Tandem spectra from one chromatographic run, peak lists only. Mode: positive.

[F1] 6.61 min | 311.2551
         m/z           RA
-------------------------
     311.259          999
      83.077          128
     237.227          128
     293.161          123
     295.228          117
     137.096           94
     293.231           94
     264.168           91
     219.108           80
     239.001           78
     291.260           78
     309.207           78
     163.148           73
     175.134           59

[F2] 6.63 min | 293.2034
         m/z           RA
-------------------------
     293.206          999
     275.199          295
     233.103          278
     291.246          278
     274.153          269
     203.177          248
     149.030          230
     285.092          222
     110.954          218
     229.193          218
     163.061          205
     201.163          201
     109.107          188
     149.002          141

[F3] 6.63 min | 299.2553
         m/z           RA
-------------------------
     263.242          999
     141.132          893
     257.234          880
     179.141          708
     245.223          661
     109.101          522
     135.106          503
     280.236          456
      95.083          430
      85.098          390
     165.128          384
     297.246          364
     184.133          357
     253.253          351

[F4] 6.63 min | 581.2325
         m/z           RA
-------------------------
     581.240          999
     282.278          333
     361.120          278
     261.114          221
     459.190          167
     337.111          121
     163.069          114
     579.358          104
     460.202           99
     579.326           98
     565.458           95
     564.457           85
     267.160           80
     373.186           71

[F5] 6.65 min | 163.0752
         m/z           RA
-------------------------
     105.033          999
     106.086          214
     158.182          156

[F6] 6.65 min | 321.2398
         m/z           RA
-------------------------
      98.984          999
      98.974          763
     193.124          364
     319.213          276
     183.091          185
     209.109          177
     181.067          169
      95.085          153
      98.954          153
     276.278          150
     183.053          147
     239.151          137
     261.116          129
     111.103          126

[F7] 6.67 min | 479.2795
         m/z           RA
-------------------------
     219.005          999
     479.274          681
     405.198          271
     349.135          248
     191.010          195
     137.000          194
     282.278          172
     293.076          159
     477.314          126
     275.065          125
     423.211          103
     237.011           86
     249.117           86
     220.011           78

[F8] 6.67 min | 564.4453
         m/z           RA
-------------------------
     282.276          999
     564.447          439
     283.278          183
     325.194          175
     261.111          102
     326.211           48
     284.283           19
     262.108           16
     562.360           15
     337.104           14
     327.229           12
     256.240           12
     149.065           11
     255.235           11

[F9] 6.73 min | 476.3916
         m/z           RA
-------------------------
     282.276          999
     476.391          366
     283.281          209
     238.161           51
     255.225           21
     239.174           13
     284.280           13
     359.279           10

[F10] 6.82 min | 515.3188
         m/z           RA
-------------------------
     515.317          999
     513.336          165
     351.211           74
     311.229           61
     324.113           47
     453.328           47
     227.195           45
     265.200           44
     217.186           43
     117.093           42
     175.134           42
     194.041           41
     124.104           41
     227.052           41

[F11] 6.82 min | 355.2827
         m/z           RA
-------------------------
     263.233          999
     331.290          436
     337.261          436
      95.079          415
     245.228          408
     264.208          400
     338.289          332
     179.182          252
      83.086          249
     331.204          242
     221.227          234
     246.230          224
     111.081          220
     175.145          213

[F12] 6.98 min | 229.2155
         m/z           RA
-------------------------
     103.073          999
      89.064          880
     117.089          553
     191.181          333
      85.100          327
     142.121          314
     151.087          314
     115.058          220
     103.867          176

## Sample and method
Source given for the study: environmental samples
MS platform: maXis
This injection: setting: temperate forest facility; treatment: cadaver decomposition; method: reverse phase C18, positive ESI, maXis II; material: soil swab near human cadaver
Project: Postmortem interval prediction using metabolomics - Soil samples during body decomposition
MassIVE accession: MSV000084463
